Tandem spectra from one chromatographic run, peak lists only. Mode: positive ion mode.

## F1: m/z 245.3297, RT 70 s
120.111, 100
129.084, 6
131.000, 11
141.022, 4
144.178, 5
145.070, 5
151.022, 4
157.147, 8
161.154, 15
172.149, 11
172.976, 9
173.897, 16
175.178, 13
183.959, 3
184.867, 5
185.086, 3
186.222, 36
187.116, 8
188.837, 3
193.006, 12
199.102, 5
199.928, 3
200.897, 17
203.035, 16
206.897, 4
207.180, 4
214.980, 7
215.186, 6
217.051, 79
220.928, 9
225.049, 17
226.115, 4
227.079, 9
228.928, 9
233.866, 4
235.928, 11

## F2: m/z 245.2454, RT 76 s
107.116, 5
120.053, 100
121.026, 6
130.084, 6
131.003, 4
133.021, 6
135.116, 5
136.091, 8
144.085, 7
145.058, 8
145.987, 6
148.021, 4
151.043, 6
153.116, 5
154.022, 3
161.065, 7
186.145, 54
188.177, 5
189.084, 9
196.085, 7
199.022, 4
199.990, 6
200.990, 3
202.962, 7
207.116, 12
212.023, 9
213.928, 7
217.072, 52
217.249, 6
220.803, 11
225.012, 13
226.023, 6
226.984, 5
227.992, 10

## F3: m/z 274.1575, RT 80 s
144.036, 19
145.000, 6
242.037, 100
242.978, 6
255.086, 6
256.045, 20
257.065, 4

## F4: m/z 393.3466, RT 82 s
149.031, 8
170.993, 9
179.009, 7
183.106, 7
222.982, 11
241.155, 5
249.106, 6
251.090, 19
263.928, 5
267.119, 32
268.131, 100
269.106, 57
270.167, 8
278.178, 5
280.711, 6
291.264, 7
304.082, 6
319.160, 8
323.019, 10
328.867, 6
333.053, 5
335.166, 30
347.907, 5
351.115, 6
352.073, 6
370.696, 8
370.924, 6
371.161, 5
371.848, 7
373.726, 6
374.145, 7
375.099, 11
376.186, 15
377.108, 24
377.299, 6
391.766, 6

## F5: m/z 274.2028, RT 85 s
144.053, 15
242.023, 100
243.012, 7
255.190, 3
256.009, 14

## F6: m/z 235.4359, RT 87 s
105.102, 24
117.116, 9
120.991, 11
123.117, 5
130.967, 13
138.972, 17
143.053, 23
146.145, 8
147.052, 58
149.106, 15
151.022, 7
152.053, 10
157.021, 36
159.078, 100
161.202, 16
172.984, 13
175.040, 78
176.129, 32
185.071, 22
185.230, 10
188.044, 6
189.101, 40
189.865, 5
191.106, 40
203.214, 35
203.803, 14
204.119, 8
207.083, 36
211.834, 4
215.178, 8
216.747, 5
217.025, 47

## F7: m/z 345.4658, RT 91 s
121.052, 6
135.084, 6
147.031, 7
161.181, 7
173.096, 7
185.083, 7
189.147, 15
191.109, 17
197.251, 5
201.014, 9
202.023, 7
203.121, 6
225.043, 10
229.055, 5
235.036, 11
237.060, 16
237.204, 9
245.970, 8
252.170, 6
253.153, 25
263.241, 7
267.171, 11
285.098, 7
285.898, 6
295.125, 54
295.972, 6
296.226, 7
302.053, 6
313.172, 46
314.200, 8
316.952, 10
318.073, 8
321.869, 6
327.222, 100
328.153, 28
343.866, 6

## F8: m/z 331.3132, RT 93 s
109.106, 3
161.045, 2
189.061, 5
191.148, 5
213.050, 2
253.165, 2
255.195, 4
258.087, 2
275.196, 2
277.109, 2
295.149, 21
296.045, 3
296.237, 3
304.047, 2
311.221, 4
313.212, 100
314.154, 19
314.302, 3

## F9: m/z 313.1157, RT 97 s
107.146, 25
109.079, 54
111.139, 21
117.138, 21
121.076, 35
122.147, 18
123.112, 46
133.005, 74
139.011, 36
155.990, 25
158.929, 19
171.053, 23
186.241, 21
191.030, 31
203.209, 20
209.164, 19
219.007, 26
225.116, 18
229.272, 27
237.959, 18
251.117, 40
251.895, 41
253.110, 35
253.884, 17
255.084, 18
256.217, 29
266.053, 37
269.856, 54
271.022, 24
279.071, 22
293.839, 37
294.142, 62
295.116, 100
295.861, 31
296.098, 86
296.695, 34

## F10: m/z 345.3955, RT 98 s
147.074, 8
160.972, 6
175.058, 7
185.057, 13
187.043, 8
187.225, 13
188.944, 8
191.084, 15
192.000, 9
203.032, 6
205.050, 7
206.959, 8
211.082, 8
229.008, 7
235.015, 31
237.053, 9
239.048, 6
253.144, 16
267.082, 12
277.154, 23
284.245, 9
285.181, 8
295.195, 61
296.130, 15
300.772, 7
301.008, 9
307.993, 10
313.122, 41
316.946, 15
325.076, 13
325.924, 16
326.277, 7
327.140, 100
327.335, 10
328.046, 30
328.305, 9

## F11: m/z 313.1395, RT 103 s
118.053, 23
122.053, 26
128.922, 43
133.011, 68
135.144, 32
136.022, 22
137.157, 28
143.053, 26
145.014, 33
151.105, 39
172.178, 20
173.070, 39
177.076, 40
189.078, 26
207.074, 44
221.162, 25
224.965, 22
230.980, 20
237.176, 79
238.913, 61
249.003, 37
253.834, 32
257.177, 53
258.022, 26
277.241, 57
284.273, 26
292.804, 31
293.174, 77
294.102, 75
294.282, 30
295.200, 100
296.123, 72
296.326, 39
297.135, 59
297.308, 29
299.834, 27

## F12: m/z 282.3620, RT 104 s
100.073, 6
107.053, 3
109.105, 9
111.127, 5
121.089, 5
123.049, 5
125.054, 7
127.084, 3
134.094, 3
135.071, 12
138.866, 4
142.170, 8
144.022, 4
149.129, 10
151.141, 8
163.091, 13
163.994, 4
165.078, 4
170.131, 4
171.210, 3
172.116, 3
177.066, 5
181.102, 12
189.022, 4
191.116, 20
200.979, 5
205.207, 4
208.979, 3
244.998, 7
245.197, 4
247.196, 100
248.240, 15
251.060, 7
262.057, 3
263.120, 19
265.201, 52

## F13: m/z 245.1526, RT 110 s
112.897, 4
119.136, 5
120.084, 100
121.021, 3
131.108, 29
139.991, 5
144.052, 4
161.047, 12
162.990, 3
171.116, 4
175.212, 7
183.052, 4
186.109, 50
187.210, 5
189.053, 4
198.993, 5
200.062, 13
203.053, 4
203.896, 4
211.084, 7
214.994, 11
215.148, 10
216.151, 34
217.000, 26
221.897, 3
222.991, 10
224.991, 7
226.108, 20
227.053, 23
227.922, 4
228.847, 15
229.015, 11
230.962, 14

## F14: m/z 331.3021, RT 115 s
187.086, 4
188.118, 3
189.151, 3
191.156, 4
201.029, 4
203.082, 5
219.094, 3
221.046, 2
223.117, 6
231.147, 3
237.075, 3
237.286, 2
239.110, 7
249.128, 2
250.157, 2
253.057, 3
254.085, 3
257.151, 4
267.178, 3
277.123, 4
285.208, 2
287.802, 4
295.196, 24
296.162, 7
311.179, 7
313.215, 100
314.229, 17

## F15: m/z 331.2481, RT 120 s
121.073, 2
131.102, 2
187.105, 5
189.112, 7
203.113, 3
218.834, 3
221.024, 3
237.176, 5
255.113, 2
257.055, 2
271.982, 4
277.064, 4
277.262, 3
284.130, 3
285.138, 6
295.164, 18
296.104, 4
311.101, 5
313.207, 100
314.278, 14

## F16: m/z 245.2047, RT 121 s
103.078, 3
111.126, 11
120.069, 100
126.147, 6
132.921, 5
133.121, 8
142.990, 6
144.103, 23
148.985, 9
154.053, 4
156.991, 5
161.147, 4
162.146, 4
167.897, 6
186.222, 61
197.021, 14
200.002, 17
201.178, 6
203.085, 7
215.103, 23
217.059, 80
224.959, 3
226.099, 20
227.057, 15
227.821, 12
228.210, 8
228.968, 4
241.241, 16

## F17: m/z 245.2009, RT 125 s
100.116, 11
111.070, 4
111.918, 9
117.159, 15
120.081, 100
130.928, 7
136.995, 10
137.157, 4
146.021, 7
149.084, 8
161.080, 10
172.100, 7
181.113, 10
183.928, 7
185.897, 7
186.180, 29
187.048, 14
189.055, 8
197.066, 8
199.116, 8
199.838, 5
201.115, 13
203.834, 4
209.147, 4
211.022, 6
215.029, 5
216.146, 4
217.146, 61
217.961, 10
220.214, 8
225.138, 13
225.834, 20
227.040, 5
227.897, 6
228.115, 26
228.990, 4

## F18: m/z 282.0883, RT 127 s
100.084, 6
107.127, 7
109.067, 14
111.114, 22
114.139, 9
121.064, 14
123.065, 8
129.138, 19
133.077, 8
135.094, 35
138.982, 7
149.175, 14
151.111, 8
152.151, 6
153.159, 11
163.111, 20
167.993, 9
177.102, 20
178.053, 8
180.043, 59
180.972, 11
182.027, 13
191.075, 17
193.959, 7
198.010, 12
205.146, 10
212.230, 25
245.129, 25
247.167, 100
248.120, 8
262.031, 7
263.139, 51
264.253, 7
264.758, 8
265.179, 63
266.007, 7

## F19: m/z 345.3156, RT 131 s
107.084, 9
146.991, 6
161.035, 8
173.105, 9
174.116, 8
189.068, 18
191.193, 15
201.063, 12
202.231, 7
203.032, 7
204.973, 8
209.174, 6
211.028, 6
235.110, 13
237.031, 18
253.101, 6
257.108, 11
258.085, 6
267.960, 6
271.239, 7
277.165, 14
278.171, 10
284.215, 10
287.116, 10
295.223, 57
296.213, 35
301.072, 6
304.736, 6
313.147, 41
314.144, 9
317.028, 12
325.220, 8
326.702, 9
327.208, 100
328.146, 22
334.705, 6

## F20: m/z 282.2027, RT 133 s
105.084, 6
127.060, 5
135.111, 14
137.070, 14
142.128, 4
149.087, 13
150.129, 12
151.108, 14
152.984, 16
156.195, 5
162.982, 9
163.186, 10
165.131, 7
168.133, 5
171.147, 5
180.074, 50
181.004, 6
182.942, 8
191.167, 6
195.097, 9
205.111, 8
207.177, 9
221.151, 5
236.111, 4
245.030, 11
245.277, 4
246.164, 12
247.217, 100
248.163, 14
259.845, 6
263.142, 23
264.116, 7
265.216, 91
266.100, 8
270.965, 5
280.021, 5

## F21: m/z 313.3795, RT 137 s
109.049, 73
119.084, 14
123.056, 31
125.116, 16
137.115, 24
139.116, 17
144.925, 18
171.959, 15
174.928, 15
181.147, 17
183.053, 11
187.146, 12
189.178, 20
211.057, 15
223.058, 23
235.201, 25
237.178, 21
238.944, 56
251.086, 17
251.959, 15
253.272, 15
253.945, 100
257.040, 49
268.147, 13
269.066, 41
275.866, 12
282.061, 20
284.115, 17
293.898, 21
295.216, 61
296.189, 12
297.156, 41
297.771, 14
310.023, 21
310.710, 13
310.963, 18

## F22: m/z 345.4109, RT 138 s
109.079, 10
144.955, 8
149.021, 8
163.022, 8
169.084, 7
189.174, 16
191.077, 18
191.232, 7
199.028, 12
205.074, 8
225.191, 7
235.044, 22
236.984, 8
237.181, 9
251.194, 9
253.031, 17
271.175, 9
277.202, 23
283.911, 12
284.230, 9
285.108, 18
286.986, 9
295.151, 100
296.043, 16
299.148, 12
302.944, 9
309.135, 11
313.156, 25
314.202, 16
315.053, 7
316.895, 16
318.149, 9
326.118, 14
327.172, 98
328.123, 34
328.322, 10

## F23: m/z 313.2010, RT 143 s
102.045, 42
109.089, 42
110.937, 29
117.116, 28
121.138, 34
123.116, 37
133.009, 20
135.178, 19
137.135, 47
163.094, 17
164.866, 31
172.115, 19
173.209, 26
179.897, 19
185.075, 25
195.022, 48
219.052, 33
225.116, 20
233.141, 44
233.803, 25
239.118, 30
250.969, 59
251.971, 34
257.174, 18
258.209, 19
276.303, 29
277.207, 38
278.159, 32
293.175, 100
293.959, 29
294.901, 36
295.065, 17
295.266, 48
297.000, 29
297.237, 16
303.871, 37

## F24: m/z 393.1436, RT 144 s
149.021, 24
172.147, 7
195.073, 16
199.146, 12
211.166, 15
223.136, 12
235.168, 11
251.167, 9
252.058, 10
256.059, 13
262.993, 8
267.104, 39
268.147, 100
269.125, 54
279.056, 26
281.113, 9
291.116, 7
331.003, 11
332.079, 7
333.053, 10
334.146, 10
335.090, 14
335.259, 10
336.097, 7
336.835, 7
349.063, 11
352.142, 12
361.309, 10
371.103, 19
371.674, 14
373.366, 7
375.225, 21
376.071, 9
376.323, 20
378.051, 9
378.991, 7

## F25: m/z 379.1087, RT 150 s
157.126, 26
159.040, 59
160.053, 31
168.987, 24
171.051, 44
181.022, 24
195.001, 80
197.133, 67
199.103, 34
209.122, 24
214.990, 56
217.240, 25
251.077, 72
253.200, 81
253.915, 51
265.231, 32
267.240, 33
281.209, 32
283.302, 81
283.928, 23
287.240, 24
293.210, 76
307.366, 39
313.971, 32
321.209, 27
331.975, 39
333.053, 32
334.026, 100
334.312, 31
343.284, 28
355.400, 26
356.254, 27
360.791, 75
360.968, 31
362.168, 91
363.221, 39

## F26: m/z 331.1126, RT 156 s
107.077, 2
123.056, 2
151.081, 2
185.070, 2
187.152, 5
191.118, 5
195.038, 2
203.153, 3
215.124, 3
235.995, 2
237.082, 7
243.107, 4
267.148, 4
269.247, 2
272.194, 2
277.194, 5
293.148, 2
295.199, 18
296.175, 10
299.919, 3
310.991, 5
311.279, 4
312.079, 3
313.229, 100
314.182, 11

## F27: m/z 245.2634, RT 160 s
101.959, 5
111.022, 12
120.062, 100
124.928, 7
141.113, 7
144.099, 18
151.178, 7
164.943, 13
171.959, 10
175.022, 5
180.022, 5
185.161, 15
186.223, 93
187.990, 16
199.071, 22
199.803, 9
200.928, 7
201.152, 8
206.116, 8
209.065, 12
213.803, 6
214.780, 7
215.042, 31
217.027, 51
217.162, 8
219.834, 24
220.928, 11
225.880, 10
227.035, 7
228.147, 12
229.020, 9
234.776, 21
243.178, 7

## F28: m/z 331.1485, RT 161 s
160.934, 3
186.996, 4
189.113, 6
191.120, 3
197.007, 2
221.063, 5
225.116, 2
237.220, 6
255.171, 3
267.180, 3
287.118, 2
293.096, 2
295.163, 17
296.201, 4
311.216, 11
312.191, 4
313.198, 100
314.210, 18
324.053, 2

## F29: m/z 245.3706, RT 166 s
106.959, 12
120.048, 100
121.053, 6
122.960, 7
127.105, 5
131.027, 18
134.834, 11
143.928, 3
147.116, 12
161.051, 12
162.098, 7
165.084, 4
166.927, 3
171.210, 3
176.021, 4
187.160, 26
191.053, 5
197.116, 10
199.147, 5
199.864, 3
202.952, 6
214.978, 10
215.188, 11
216.045, 4
216.993, 54
217.210, 34
218.209, 12
225.100, 8
227.035, 12

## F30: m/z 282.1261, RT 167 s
107.114, 5
108.999, 7
111.041, 7
121.115, 10
123.142, 9
125.061, 4
135.108, 11
137.087, 10
149.147, 17
151.072, 10
153.136, 7
155.073, 11
159.086, 6
163.159, 8
165.120, 5
167.993, 5
171.048, 9
177.113, 12
180.028, 65
182.068, 7
189.022, 5
191.143, 12
205.130, 6
210.159, 4
220.119, 4
235.968, 4
245.111, 5
247.198, 85
248.173, 6
250.934, 5
259.223, 7
262.088, 5
263.134, 32
263.994, 7
265.241, 100
266.233, 8

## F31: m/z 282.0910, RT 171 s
109.084, 10
111.076, 17
123.133, 7
124.998, 8
137.175, 13
138.965, 8
140.897, 7
145.148, 9
147.151, 12
147.973, 10
149.058, 26
154.084, 10
163.112, 23
166.992, 8
171.062, 12
177.185, 9
178.035, 11
180.042, 62
180.970, 11
181.990, 15
187.961, 11
191.206, 8
195.073, 9
204.775, 9
205.002, 11
220.990, 17
223.260, 9
245.183, 33
247.210, 100
253.225, 8
262.114, 11
263.166, 31
264.167, 10
264.897, 23
265.211, 95
265.991, 9

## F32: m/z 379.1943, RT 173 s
136.058, 41
143.071, 39
155.063, 36
159.160, 100
160.093, 40
170.943, 46
171.138, 31
197.100, 60
201.052, 58
211.084, 31
227.148, 34
251.091, 76
253.212, 68
281.085, 44
291.084, 32
293.070, 42
295.192, 38
297.030, 37
310.056, 38
315.087, 47
316.983, 36
321.928, 44
326.241, 31
328.116, 38
334.089, 80
335.180, 48
336.191, 37
339.994, 36
350.083, 36
356.114, 38
358.398, 41
361.774, 34
362.308, 50
362.868, 32
363.247, 81
363.807, 39

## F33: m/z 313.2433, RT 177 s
103.084, 7
133.064, 6
145.008, 56
146.947, 5
147.165, 5
157.116, 7
167.022, 5
175.017, 5
176.001, 7
176.980, 100
178.034, 8
183.053, 5
187.959, 55
189.146, 5
191.021, 6
209.241, 8
219.168, 14
226.867, 7
248.834, 5
250.798, 7
250.965, 6
253.958, 8
255.116, 4
256.113, 6
257.162, 21
258.147, 6
261.054, 5
266.103, 5
267.081, 11
277.019, 8
277.928, 4
288.898, 7
293.190, 9
294.039, 25
295.204, 20
296.254, 10

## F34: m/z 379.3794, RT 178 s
135.967, 40
159.076, 22
186.959, 12
211.897, 14
228.240, 12
248.041, 18
251.136, 16
252.191, 19
253.178, 22
254.174, 35
261.991, 12
268.021, 100
289.928, 12
293.188, 29
295.144, 22
296.194, 14
297.053, 17
302.881, 14
309.178, 14
315.178, 14
319.196, 16
331.987, 16
332.698, 18
334.019, 28
341.811, 19
343.304, 19
352.834, 14
355.994, 18
357.368, 14
359.863, 36
361.111, 50
362.228, 58
363.138, 28
365.790, 17
369.181, 16
377.802, 17

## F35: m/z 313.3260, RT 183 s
109.124, 10
137.026, 7
137.180, 8
145.021, 74
146.001, 11
150.962, 15
173.147, 13
176.017, 9
176.990, 100
188.002, 48
198.991, 8
206.025, 21
206.991, 12
224.084, 10
225.064, 14
238.041, 11
239.032, 18
250.952, 12
253.147, 18
253.905, 15
255.119, 13
257.160, 23
266.870, 18
269.107, 11
270.709, 18
291.096, 14
291.313, 8
291.870, 12
294.014, 17
294.263, 12
294.916, 10
295.180, 13
296.025, 8

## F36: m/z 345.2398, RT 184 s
125.053, 4
127.048, 4
132.053, 3
133.007, 4
161.144, 5
167.093, 4
171.051, 4
187.176, 10
189.167, 13
191.069, 17
198.979, 5
204.991, 7
205.165, 5
210.942, 7
212.966, 4
235.125, 8
237.109, 18
239.046, 7
245.274, 4
251.150, 4
253.069, 11
267.102, 11
277.212, 6
285.165, 15
295.137, 56
296.185, 19
299.835, 4
301.863, 8
309.211, 4
313.158, 46
316.950, 5
324.682, 6
325.944, 9
326.297, 7
327.191, 100
328.125, 19

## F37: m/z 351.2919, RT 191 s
287.048, 3
315.056, 100
316.082, 24
333.020, 24
334.028, 6

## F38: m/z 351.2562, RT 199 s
183.069, 2
221.275, 2
307.977, 4
315.018, 100
316.023, 26
331.123, 4
332.176, 2
333.044, 32
334.093, 5

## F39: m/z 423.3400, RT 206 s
200.930, 22
211.990, 24
221.053, 25
251.178, 27
261.125, 21
277.053, 61
281.122, 28
293.023, 20
311.990, 27
313.324, 24
316.022, 21
320.118, 20
322.053, 34
323.959, 39
334.067, 52
335.148, 28
346.108, 28
347.018, 51
348.147, 21
361.148, 72
362.069, 36
368.240, 38
376.148, 32
379.118, 100
379.897, 25
380.150, 24
386.069, 26
387.046, 56
392.141, 29
399.019, 31
401.116, 52
403.955, 54
404.218, 59
405.148, 72
406.092, 48
407.240, 23

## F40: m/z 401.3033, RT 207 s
133.079, 100
134.079, 6
145.080, 55
146.116, 9
147.027, 11
151.023, 5
163.063, 14
171.065, 10
177.058, 39
189.033, 27
195.082, 28
207.051, 29
215.040, 28
225.153, 13
232.947, 5
251.057, 38
252.092, 6
265.076, 7
267.966, 6
269.068, 7
295.100, 27
296.098, 7
313.126, 52
313.319, 7
314.207, 9
339.154, 18
339.915, 8
357.148, 54
358.999, 5
359.965, 7
381.234, 10
383.046, 7
383.261, 8
384.136, 8
397.178, 5
399.317, 5

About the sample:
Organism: Fungi
MS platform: amaZon X
Preparation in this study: Crude extracts of fungal strains in pure culture analysed by UPLC-ESI-MS/MS on an amaZon X ion trap.
Sample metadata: setting: root endosphere isolate; material: crude extract of pure fungal culture; method: UPLC-ESI-MS/MS, amaZon X
Title: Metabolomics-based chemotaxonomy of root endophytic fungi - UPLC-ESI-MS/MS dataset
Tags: Endophytes, Fungi
